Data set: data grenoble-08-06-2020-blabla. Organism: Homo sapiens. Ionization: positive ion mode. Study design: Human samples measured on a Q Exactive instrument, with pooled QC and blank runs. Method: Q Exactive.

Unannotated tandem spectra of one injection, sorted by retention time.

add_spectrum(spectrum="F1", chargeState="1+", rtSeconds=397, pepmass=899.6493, peaks={70.0670: 26, 76.0413: 32, 81.0719: 11, 84.0827: 14, 86.0984: 13, 105.0720: 12, 107.0876: 13, 110.0735: 11, 120.0829: 17, 158.0838: 15, 161.1353: 14, 201.1668: 14, 321.2626: 17, 339.2732: 25, 414.3060: 35, 432.3173: 32, 450.3279: 32, 899.6462: 100})

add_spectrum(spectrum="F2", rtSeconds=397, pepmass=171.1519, peaks={55.0560: 8, 60.9883: 3, 72.0462: 36, 78.9989: 13, 83.0874: 11, 89.0729: 45, 89.9416: 4, 97.0096: 88, 102.0149: 4, 107.9524: 4, 120.0257: 47, 125.9632: 6, 130.0101: 40, 130.9686: 8, 143.0418: 4, 148.0208: 100, 148.9794: 25, 171.1518: 65})

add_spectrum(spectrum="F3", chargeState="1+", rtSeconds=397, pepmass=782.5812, peaks={60.0825: 10, 71.0748: 5, 86.0984: 44, 98.9862: 3, 104.1090: 3, 125.0020: 25, 184.0762: 100, 782.5802: 73})

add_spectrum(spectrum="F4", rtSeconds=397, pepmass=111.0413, peaks={55.0560: 3, 56.9665: 3, 68.0513: 6, 78.0005: 3, 79.0010: 5, 79.0200: 2, 82.0545: 4, 83.0623: 8, 87.0060: 25, 88.0062: 100, 89.0040: 4, 96.0113: 5, 97.0116: 85, 98.0091: 3, 99.0154: 7, 100.0139: 4, 106.0167: 9})

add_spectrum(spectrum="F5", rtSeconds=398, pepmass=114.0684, peaks={55.0194: 1, 58.0667: 1, 68.0513: 12, 69.0296: 1, 69.0717: 2, 72.0460: 3, 72.0829: 1, 72.9390: 6, 79.0561: 1, 81.9978: 1, 86.0619: 2, 86.0732: 10, 90.9496: 3, 91.0031: 5, 96.0825: 1, 100.0081: 2, 104.0838: 3, 114.0681: 100})

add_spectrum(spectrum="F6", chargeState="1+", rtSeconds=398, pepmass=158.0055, peaks={78.9989: 11, 97.0096: 39, 106.9940: 26, 112.1140: 2, 120.0257: 4, 125.0047: 100, 130.0100: 4, 148.0208: 13, 158.0052: 2})

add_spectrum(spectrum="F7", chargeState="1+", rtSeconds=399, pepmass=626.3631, peaks={76.0412: 31, 81.0717: 13, 95.0875: 11, 107.0876: 13, 119.0876: 10, 133.1033: 10, 147.1190: 12, 158.0837: 12, 161.1348: 12, 175.1512: 10, 201.1670: 17, 215.1828: 12, 321.2624: 16, 339.2736: 24, 414.3064: 57, 432.3174: 100, 450.3281: 83, 626.3686: 18})

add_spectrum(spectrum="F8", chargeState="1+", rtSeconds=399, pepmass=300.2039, peaks={55.0560: 11, 67.0560: 24, 69.0717: 17, 79.0561: 38, 81.0718: 33, 91.0563: 10, 93.0718: 53, 95.0875: 22, 107.0876: 32, 121.1033: 25, 139.0777: 10, 161.1351: 10, 163.1506: 82, 187.1510: 11, 205.1616: 13, 223.1729: 13, 283.1768: 100, 300.2035: 31})

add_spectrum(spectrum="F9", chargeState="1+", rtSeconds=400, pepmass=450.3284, peaks={76.0412: 21, 81.0717: 9, 93.0718: 8, 95.0876: 9, 105.0719: 8, 107.0877: 10, 121.1033: 9, 147.1192: 11, 149.1347: 9, 159.1200: 8, 161.1350: 8, 201.1675: 9, 215.1822: 8, 321.2626: 9, 339.2728: 11, 414.3060: 100, 432.3168: 49, 450.3252: 9})

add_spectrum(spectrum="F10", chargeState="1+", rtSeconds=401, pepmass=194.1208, peaks={58.0669: 19, 82.9349: 2, 107.0512: 7, 109.9606: 2, 111.9704: 1, 135.0462: 65, 136.0233: 2, 138.0680: 1, 141.9724: 4, 149.0620: 2, 165.9807: 5, 167.0728: 3, 170.9758: 6, 194.1205: 100})

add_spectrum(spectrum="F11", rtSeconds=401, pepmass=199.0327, peaks={55.9360: 3, 74.0983: 13, 78.9989: 9, 97.0096: 19, 100.0778: 3, 106.9940: 40, 125.0046: 100, 128.9529: 4, 130.0099: 4, 146.9635: 4, 148.0207: 8, 158.0053: 45, 158.9643: 2, 176.0161: 37})

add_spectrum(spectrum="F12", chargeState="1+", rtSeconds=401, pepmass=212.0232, peaks={136.0238: 4, 165.9805: 11, 167.9962: 79, 194.0123: 58, 212.0231: 100})

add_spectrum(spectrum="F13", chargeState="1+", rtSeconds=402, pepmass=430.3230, peaks={57.0352: 3, 60.0825: 13, 67.0560: 3, 69.0717: 3, 81.0717: 4, 83.0875: 3, 85.0303: 90, 95.0875: 5, 109.1032: 4, 121.1034: 3, 135.1188: 4, 144.1042: 4, 149.1352: 2, 205.1978: 4, 223.2096: 4, 251.2051: 2, 287.2255: 8, 430.3230: 100})

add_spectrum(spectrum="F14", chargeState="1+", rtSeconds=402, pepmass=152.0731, peaks={79.0006: 2, 88.0062: 21, 92.0515: 2, 97.0116: 19, 100.0164: 2, 110.0621: 85, 111.0222: 13, 111.0465: 2, 115.9661: 4, 133.9769: 3, 134.0623: 2, 138.9821: 2, 152.0730: 100})

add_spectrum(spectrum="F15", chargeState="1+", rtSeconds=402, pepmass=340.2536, peaks={57.0351: 3, 60.0825: 12, 67.0561: 3, 81.0718: 5, 85.0303: 100, 95.0876: 7, 137.1346: 3, 144.1039: 3, 340.2531: 79})

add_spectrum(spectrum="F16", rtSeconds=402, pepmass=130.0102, peaks={60.9882: 3, 78.9989: 13, 84.0463: 23, 84.0827: 30, 85.0088: 4, 97.0096: 100, 120.0257: 34})

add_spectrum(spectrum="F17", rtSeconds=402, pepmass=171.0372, peaks={55.0559: 7, 72.0462: 35, 78.9989: 15, 83.0874: 10, 88.9544: 3, 89.0729: 42, 97.0096: 80, 102.0149: 3, 107.9526: 2, 120.0257: 46, 129.9546: 3, 130.0100: 36, 130.9684: 3, 143.0421: 4, 147.9653: 3, 148.0208: 100, 148.9794: 9, 171.0370: 7})

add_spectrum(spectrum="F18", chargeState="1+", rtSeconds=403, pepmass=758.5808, peaks={60.0825: 9, 71.0748: 4, 86.0983: 36, 98.9862: 3, 104.1091: 2, 125.0019: 23, 184.0762: 100, 758.5795: 64})

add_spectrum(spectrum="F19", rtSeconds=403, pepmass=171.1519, peaks={55.0559: 7, 72.0462: 39, 78.9989: 17, 83.0874: 9, 88.9546: 3, 89.0728: 40, 89.9419: 5, 97.0096: 80, 102.0151: 3, 107.9525: 4, 120.0257: 45, 125.9629: 6, 130.0100: 39, 130.9687: 8, 143.0418: 3, 148.0207: 100, 148.9793: 27, 171.1518: 62})

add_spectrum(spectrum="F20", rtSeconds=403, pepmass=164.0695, peaks={76.0925: 4, 82.0157: 16, 82.0848: 4, 96.9491: 7, 96.9543: 5, 100.0263: 100, 118.0370: 58, 118.0670: 11, 123.0426: 17, 136.0781: 7, 140.9743: 7, 141.0529: 10, 146.0832: 11, 152.1614: 4, 164.0731: 14})

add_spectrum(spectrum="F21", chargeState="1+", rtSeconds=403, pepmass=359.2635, peaks={81.0719: 9, 95.0876: 8, 109.1028: 7, 131.0874: 10, 133.1035: 7, 145.1034: 8, 157.1029: 7, 159.1196: 12, 171.1201: 11, 185.1352: 8, 199.1512: 16, 213.1668: 8, 239.1835: 7, 281.2299: 11, 323.2402: 11, 336.0690: 8, 341.2524: 100, 359.2635: 59})

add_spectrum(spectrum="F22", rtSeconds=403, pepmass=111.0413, peaks={55.0558: 4, 56.9665: 3, 68.0512: 7, 78.0007: 4, 79.0008: 3, 82.0544: 3, 83.0510: 3, 83.0622: 9, 87.0060: 36, 88.0062: 100, 89.0040: 3, 96.0114: 5, 97.0115: 92, 98.0090: 3, 99.0151: 7, 100.0148: 3, 106.0169: 8})

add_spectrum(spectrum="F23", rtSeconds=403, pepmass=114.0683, peaks={58.0667: 1, 68.0513: 12, 69.0716: 2, 72.0461: 2, 72.0827: 1, 72.9389: 6, 79.0560: 1, 83.0873: 2, 86.0620: 3, 86.0733: 10, 86.0982: 1, 90.9497: 3, 91.0031: 6, 96.9466: 1, 96.9522: 3, 104.0839: 2, 108.9604: 1, 114.0682: 100})

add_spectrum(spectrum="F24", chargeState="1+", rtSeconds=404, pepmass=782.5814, peaks={60.0825: 9, 71.0747: 4, 86.0983: 42, 98.9860: 3, 104.1088: 3, 125.0019: 26, 184.0762: 100, 782.5804: 74})

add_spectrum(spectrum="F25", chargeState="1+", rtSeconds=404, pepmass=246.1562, peaks={55.0558: 10, 57.0714: 7, 58.9967: 19, 67.0561: 16, 69.0717: 22, 76.0234: 14, 81.0717: 25, 83.0873: 11, 86.9916: 11, 87.0283: 19, 142.1613: 38, 146.9634: 8, 176.9746: 16, 194.9858: 8, 200.1489: 18, 228.1265: 9, 229.1292: 59, 246.1559: 100})

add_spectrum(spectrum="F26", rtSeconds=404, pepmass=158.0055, peaks={78.9989: 12, 97.0096: 43, 106.9940: 25, 112.1140: 3, 120.0257: 4, 125.0047: 100, 130.0101: 4, 148.0208: 13, 158.0055: 2})

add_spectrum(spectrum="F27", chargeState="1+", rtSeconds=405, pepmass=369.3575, peaks={67.0560: 9, 69.0717: 10, 81.0717: 19, 83.0874: 7, 93.0718: 8, 95.0875: 19, 98.0079: 9, 105.0719: 8, 107.0876: 9, 109.1034: 20, 119.0876: 9, 121.1031: 7, 133.1033: 8, 135.1189: 14, 147.1190: 26, 149.1347: 7, 161.1349: 16, 369.3571: 100})

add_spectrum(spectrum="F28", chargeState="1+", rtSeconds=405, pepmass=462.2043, peaks={139.0410: 4, 153.0572: 3, 209.1205: 100, 251.1313: 35, 269.1421: 44})

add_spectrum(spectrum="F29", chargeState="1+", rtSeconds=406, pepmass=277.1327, peaks={68.9990: 2, 105.0202: 7, 111.0100: 3, 115.0412: 3, 129.0204: 10, 133.0516: 20, 139.0045: 4, 157.0157: 3, 157.0520: 100, 203.0945: 13})

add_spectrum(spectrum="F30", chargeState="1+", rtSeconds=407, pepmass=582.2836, peaks={55.0557: 4, 70.9967: 4, 72.0826: 27, 91.0561: 15, 98.0079: 100, 117.0720: 22, 120.0828: 17, 129.0718: 4, 129.1042: 8, 169.0821: 13, 250.1626: 40, 268.1733: 8, 311.1808: 6, 347.1627: 7, 365.1724: 6, 426.1905: 54, 525.2608: 17, 582.2827: 83})

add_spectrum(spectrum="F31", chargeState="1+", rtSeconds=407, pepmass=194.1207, peaks={58.0669: 18, 59.0746: 1, 82.9350: 2, 107.0512: 7, 108.9629: 1, 109.9607: 2, 111.9704: 2, 130.0192: 1, 135.0461: 61, 141.9721: 5, 147.9587: 1, 149.0619: 2, 170.9752: 6, 176.0733: 1, 194.1205: 100})

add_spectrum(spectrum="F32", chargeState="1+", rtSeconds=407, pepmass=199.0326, peaks={55.9361: 3, 74.0982: 15, 78.9988: 10, 97.0095: 21, 100.0776: 4, 106.9939: 43, 125.0046: 100, 128.9528: 6, 130.0101: 4, 146.9637: 5, 148.0206: 8, 158.0052: 41, 158.9636: 3, 176.0161: 35, 199.0329: 2})

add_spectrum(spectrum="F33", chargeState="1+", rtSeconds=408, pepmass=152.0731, peaks={79.0006: 3, 88.0061: 24, 92.0513: 2, 97.0115: 25, 100.0162: 4, 110.0620: 88, 111.0222: 17, 111.0462: 3, 115.9662: 6, 129.0222: 2, 133.9770: 4, 134.0621: 3, 138.9819: 2, 152.0729: 100})

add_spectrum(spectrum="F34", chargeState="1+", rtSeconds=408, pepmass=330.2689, peaks={60.0825: 10, 85.0303: 100, 95.0874: 4, 144.1041: 2, 271.1942: 5, 330.2684: 75})

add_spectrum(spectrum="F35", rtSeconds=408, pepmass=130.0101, peaks={60.9881: 3, 68.0948: 2, 70.0667: 2, 78.9989: 12, 84.0463: 25, 84.0826: 35, 85.0086: 4, 97.0096: 100, 112.0775: 2, 120.0256: 33})

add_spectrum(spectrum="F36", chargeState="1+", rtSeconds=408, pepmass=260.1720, peaks={55.0195: 15, 55.0559: 4, 57.0716: 2, 63.9063: 2, 69.0717: 24, 77.9240: 2, 79.0557: 3, 83.0873: 10, 90.9207: 2, 93.0720: 4, 98.0619: 22, 108.0496: 12, 119.9570: 2, 135.1189: 4, 153.1296: 13, 196.1725: 100, 236.9522: 3, 260.1706: 13})

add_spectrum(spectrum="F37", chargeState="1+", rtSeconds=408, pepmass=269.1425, peaks={57.0714: 7, 67.0559: 6, 71.0873: 6, 81.0718: 12, 93.0383: 7, 93.0716: 9, 95.0874: 11, 109.0671: 5, 109.1030: 5, 121.1029: 7, 123.0826: 5, 149.0985: 25, 191.1095: 8, 209.1204: 100, 228.2350: 7, 251.1306: 27, 251.2048: 17, 269.1394: 6})

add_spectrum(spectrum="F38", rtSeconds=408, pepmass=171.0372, peaks={55.0559: 7, 60.9881: 3, 72.0462: 35, 78.9989: 15, 83.0874: 11, 89.0728: 41, 96.9489: 3, 97.0096: 78, 102.0148: 4, 107.9521: 3, 120.0257: 42, 128.9529: 3, 130.0100: 40, 130.9688: 3, 143.0420: 5, 148.0207: 100, 148.9792: 12, 171.0372: 9})

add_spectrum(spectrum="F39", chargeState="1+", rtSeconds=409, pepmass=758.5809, peaks={60.0825: 9, 71.0747: 3, 86.0983: 37, 98.9862: 3, 104.1088: 2, 125.0019: 25, 184.0762: 100, 758.5798: 63})

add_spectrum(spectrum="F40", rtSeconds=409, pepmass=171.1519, peaks={55.0559: 8, 72.0462: 40, 78.9988: 14, 83.0873: 11, 88.9544: 4, 89.0728: 44, 89.9418: 5, 97.0095: 87, 102.0150: 3, 107.9523: 4, 120.0256: 43, 125.9628: 6, 130.0100: 36, 130.9685: 8, 143.0412: 4, 148.0207: 100, 148.9792: 27, 171.1517: 70})

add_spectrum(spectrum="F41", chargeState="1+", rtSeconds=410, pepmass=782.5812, peaks={60.0825: 10, 71.0748: 5, 86.0984: 45, 98.9861: 3, 104.1091: 3, 125.0019: 27, 184.0762: 100, 782.5803: 71})

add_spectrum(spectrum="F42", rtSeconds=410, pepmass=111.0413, peaks={55.0558: 3, 56.9663: 3, 57.9364: 2, 68.0512: 5, 78.0002: 2, 79.0005: 3, 79.0196: 2, 82.0542: 4, 83.0622: 7, 86.0201: 2, 87.0059: 35, 88.0061: 100, 96.0113: 6, 97.0115: 91, 98.0091: 3, 99.0152: 11, 100.0137: 6, 106.0169: 7})

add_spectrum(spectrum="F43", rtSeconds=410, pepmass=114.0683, peaks={58.0666: 1, 68.0513: 11, 69.0716: 2, 70.0669: 1, 72.0461: 2, 72.0827: 1, 72.9390: 7, 81.9977: 1, 83.0873: 2, 86.0618: 2, 86.0732: 10, 90.9495: 3, 91.0030: 6, 96.0827: 1, 97.0668: 1, 100.0082: 2, 104.0839: 4, 114.0682: 100})

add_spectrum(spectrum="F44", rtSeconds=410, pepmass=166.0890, peaks={83.9317: 3, 84.9616: 10, 102.9723: 2, 103.0562: 5, 120.0829: 100, 131.0511: 2, 142.9692: 16, 166.0885: 6})

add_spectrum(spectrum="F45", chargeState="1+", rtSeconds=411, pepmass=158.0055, peaks={78.9989: 11, 97.0096: 40, 106.9940: 25, 112.1140: 2, 120.0258: 5, 125.0047: 100, 130.0102: 5, 148.0208: 12, 158.0055: 2})

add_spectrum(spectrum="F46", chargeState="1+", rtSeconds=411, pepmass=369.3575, peaks={67.0561: 9, 69.0717: 8, 81.0718: 18, 83.0876: 8, 93.0721: 6, 95.0875: 20, 105.0719: 8, 107.0876: 8, 109.1032: 18, 119.0874: 8, 121.1033: 7, 133.1033: 6, 135.1189: 13, 147.1190: 20, 149.1349: 7, 161.1349: 17, 175.1514: 6, 369.3571: 100})

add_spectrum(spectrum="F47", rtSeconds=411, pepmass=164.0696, peaks={55.0506: 4, 68.9394: 5, 81.0354: 4, 82.0157: 12, 91.0562: 4, 100.0264: 100, 101.8507: 4, 118.0370: 64, 118.0669: 10, 123.0426: 12, 136.0776: 8, 140.9745: 6, 140.9843: 7, 141.0527: 8, 146.0833: 9, 164.0729: 12})

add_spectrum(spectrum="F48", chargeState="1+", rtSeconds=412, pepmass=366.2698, peaks={55.0558: 3, 57.0352: 3, 60.0825: 11, 67.0561: 6, 79.0561: 4, 81.0718: 6, 85.0303: 78, 93.0718: 5, 95.0874: 7, 107.0876: 4, 109.1031: 3, 121.1033: 5, 138.0571: 2, 144.1036: 3, 145.1033: 2, 157.0516: 2, 187.1508: 2, 366.2693: 100})

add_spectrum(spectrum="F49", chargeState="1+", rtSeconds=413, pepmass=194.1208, peaks={58.0669: 22, 82.9350: 2, 107.0511: 8, 108.9632: 1, 109.9605: 2, 135.0462: 67, 141.9725: 5, 149.0618: 3, 170.9759: 4, 176.0730: 1, 194.1205: 100})

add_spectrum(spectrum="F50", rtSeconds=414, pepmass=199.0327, peaks={55.9361: 3, 74.0983: 12, 78.9989: 10, 97.0096: 21, 100.0777: 4, 106.9940: 39, 125.0047: 100, 128.9528: 6, 130.0099: 4, 135.9476: 2, 146.9636: 6, 148.0209: 9, 158.0053: 45, 158.9642: 3, 176.0162: 36, 199.0322: 3})

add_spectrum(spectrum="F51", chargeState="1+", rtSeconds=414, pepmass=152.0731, peaks={79.0009: 2, 88.0062: 27, 92.0514: 2, 97.0115: 25, 100.0161: 4, 106.0168: 2, 110.0621: 96, 111.0223: 19, 111.0462: 3, 115.9662: 6, 133.9769: 4, 134.0621: 3, 138.9822: 2, 152.0730: 100})

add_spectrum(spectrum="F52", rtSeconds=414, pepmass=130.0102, peaks={60.9882: 3, 78.9989: 10, 84.0463: 27, 84.0826: 41, 85.0087: 4, 97.0096: 100, 108.0249: 2, 120.0257: 36, 125.0045: 3})

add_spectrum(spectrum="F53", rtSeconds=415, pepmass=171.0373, peaks={55.0559: 8, 60.9883: 3, 72.0462: 36, 78.9989: 16, 83.0875: 11, 89.0729: 44, 89.9417: 3, 97.0096: 84, 102.0151: 3, 120.0257: 41, 125.9631: 3, 130.0101: 38, 130.9684: 4, 137.0383: 3, 143.0419: 3, 148.0208: 100, 148.9793: 12, 171.0369: 9})

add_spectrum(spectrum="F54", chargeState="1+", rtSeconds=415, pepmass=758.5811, peaks={60.0825: 9, 71.0748: 4, 86.0984: 39, 98.9861: 3, 104.1089: 3, 125.0019: 24, 184.0762: 100, 758.5800: 64})

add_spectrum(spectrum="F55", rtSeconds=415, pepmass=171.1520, peaks={55.0559: 7, 72.0462: 41, 78.9989: 15, 83.0874: 13, 89.0729: 48, 89.9419: 5, 97.0096: 86, 102.0151: 4, 107.9523: 6, 120.0257: 46, 125.9631: 6, 130.0101: 37, 130.9684: 7, 137.0381: 5, 143.0414: 4, 148.0208: 100, 148.9793: 29, 171.1518: 72})

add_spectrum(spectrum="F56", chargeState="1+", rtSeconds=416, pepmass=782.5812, peaks={60.0825: 9, 71.0748: 4, 86.0984: 41, 98.9863: 3, 104.1089: 3, 125.0019: 25, 146.9843: 2, 184.0762: 100, 782.5802: 73})

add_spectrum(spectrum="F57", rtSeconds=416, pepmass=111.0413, peaks={55.0559: 3, 56.9664: 3, 68.0512: 7, 78.0007: 4, 79.0009: 3, 82.0543: 3, 83.0511: 2, 83.0623: 9, 87.0059: 43, 88.0061: 96, 89.0039: 3, 93.0722: 2, 96.0113: 8, 97.0115: 100, 98.0091: 2, 99.0156: 10, 100.0125: 8, 106.0167: 9})

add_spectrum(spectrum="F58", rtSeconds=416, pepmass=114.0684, peaks={58.0668: 1, 68.0513: 11, 70.0668: 1, 72.0460: 2, 72.9390: 6, 79.0559: 1, 81.9977: 1, 83.0873: 2, 86.0619: 2, 86.0732: 12, 86.0985: 1, 90.9496: 2, 91.0032: 4, 100.0080: 1, 104.0836: 3, 108.9602: 1, 109.8498: 1, 114.0681: 100})

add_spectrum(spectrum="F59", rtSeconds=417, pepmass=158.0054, peaks={78.9989: 12, 97.0096: 45, 106.9940: 24, 112.1141: 3, 120.0256: 5, 125.0047: 100, 130.0100: 5, 148.0207: 14})

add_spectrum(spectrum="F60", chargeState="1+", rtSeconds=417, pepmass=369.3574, peaks={67.0560: 10, 69.0717: 9, 81.0718: 19, 83.0873: 8, 93.0717: 9, 95.0875: 23, 105.0720: 11, 107.0877: 9, 109.1032: 18, 119.0878: 9, 123.1187: 8, 133.1034: 10, 135.1192: 15, 147.1191: 22, 149.1349: 7, 161.1351: 18, 175.1505: 7, 369.3571: 100})

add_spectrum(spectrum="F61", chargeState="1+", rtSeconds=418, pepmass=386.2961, peaks={55.0559: 2, 57.0352: 2, 60.0825: 12, 67.0560: 4, 69.0718: 2, 81.0717: 5, 83.0874: 2, 85.0303: 92, 95.0875: 7, 109.1033: 4, 123.1189: 2, 144.1041: 3, 145.0517: 2, 386.2957: 100})

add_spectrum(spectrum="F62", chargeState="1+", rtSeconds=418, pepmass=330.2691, peaks={60.0825: 11, 85.0303: 100, 144.1044: 3, 271.1937: 4, 330.2686: 70})

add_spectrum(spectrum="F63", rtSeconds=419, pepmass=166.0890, peaks={83.9317: 3, 84.9616: 10, 102.9722: 2, 103.0563: 4, 107.0511: 2, 120.0829: 100, 131.0515: 3, 142.9691: 17, 166.0885: 6})

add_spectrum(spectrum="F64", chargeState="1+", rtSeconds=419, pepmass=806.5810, peaks={56.0511: 2, 60.0825: 9, 71.0748: 6, 86.0983: 46, 98.9861: 3, 104.1088: 3, 125.0019: 26, 146.9839: 3, 184.0762: 100, 806.5794: 74})

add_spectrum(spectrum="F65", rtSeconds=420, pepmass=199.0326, peaks={55.9361: 3, 74.0983: 13, 78.9989: 9, 97.0096: 21, 100.0776: 4, 106.9940: 41, 125.0046: 100, 128.9528: 7, 130.0101: 4, 135.9475: 3, 146.9636: 6, 148.0208: 11, 153.9581: 3, 158.0053: 47, 158.9639: 4, 176.0161: 37, 176.9745: 3, 199.0322: 2})

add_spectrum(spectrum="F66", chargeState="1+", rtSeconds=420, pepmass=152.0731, peaks={79.0006: 3, 88.0062: 27, 97.0115: 25, 100.0163: 3, 106.0170: 2, 110.0621: 87, 111.0223: 19, 111.0461: 2, 115.9661: 6, 133.9766: 4, 134.0619: 3, 138.9823: 2, 152.0730: 100})

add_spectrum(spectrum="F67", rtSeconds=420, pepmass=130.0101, peaks={56.0511: 3, 60.9883: 3, 78.9989: 12, 84.0463: 26, 84.0827: 37, 85.0088: 3, 97.0096: 100, 108.0248: 2, 120.0256: 35, 125.0045: 2})

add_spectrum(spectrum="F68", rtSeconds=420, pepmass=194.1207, peaks={58.0669: 20, 59.0747: 1, 82.9352: 2, 107.0512: 7, 108.9632: 2, 109.9608: 2, 111.9704: 1, 120.0830: 1, 125.9656: 1, 130.0187: 1, 135.0462: 62, 141.9726: 5, 148.0783: 2, 149.0623: 2, 170.9756: 7, 176.0731: 2, 194.1206: 100})

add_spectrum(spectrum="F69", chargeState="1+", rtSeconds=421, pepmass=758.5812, peaks={60.0825: 8, 71.0748: 4, 86.0984: 38, 98.9861: 3, 104.1090: 2, 125.0019: 23, 184.0762: 100, 758.5801: 61})

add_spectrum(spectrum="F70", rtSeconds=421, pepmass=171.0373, peaks={55.0560: 7, 60.9881: 3, 72.0462: 43, 78.9989: 17, 83.0874: 13, 84.0463: 3, 89.0729: 46, 97.0096: 89, 102.0149: 3, 120.0257: 47, 125.9630: 3, 129.9545: 3, 130.0100: 33, 130.9687: 5, 143.0420: 6, 148.0208: 100, 148.9795: 15, 171.0370: 10})

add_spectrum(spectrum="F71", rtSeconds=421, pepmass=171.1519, peaks={55.0559: 7, 60.9883: 3, 72.0462: 41, 78.9989: 16, 83.0875: 12, 89.0729: 50, 89.9418: 5, 97.0096: 85, 102.0147: 4, 107.9525: 5, 120.0257: 43, 125.9631: 6, 130.0101: 44, 130.9684: 9, 143.0417: 4, 148.0207: 100, 148.9793: 27, 171.1517: 65})

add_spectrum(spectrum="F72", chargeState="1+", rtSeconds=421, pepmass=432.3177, peaks={76.0411: 19, 81.0717: 9, 95.0873: 10, 105.0721: 7, 107.0876: 11, 119.0877: 6, 121.1031: 8, 133.1034: 8, 135.1189: 7, 147.1191: 7, 158.0835: 8, 159.1193: 8, 201.1672: 9, 215.1826: 7, 321.2599: 9, 339.2740: 14, 414.3062: 100, 432.3167: 56})

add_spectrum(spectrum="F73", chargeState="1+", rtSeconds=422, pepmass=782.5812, peaks={60.0825: 8, 71.0748: 4, 86.0984: 39, 98.9861: 3, 104.1090: 2, 125.0019: 25, 184.0762: 100, 782.5800: 63})

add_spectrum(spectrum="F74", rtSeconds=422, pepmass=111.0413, peaks={56.9664: 3, 68.0513: 5, 77.0145: 2, 78.0008: 3, 79.0011: 4, 82.0544: 4, 83.0622: 6, 87.0060: 32, 88.0061: 100, 89.0037: 4, 96.0116: 6, 97.0115: 93, 99.0155: 12, 100.0127: 6, 106.0167: 9})
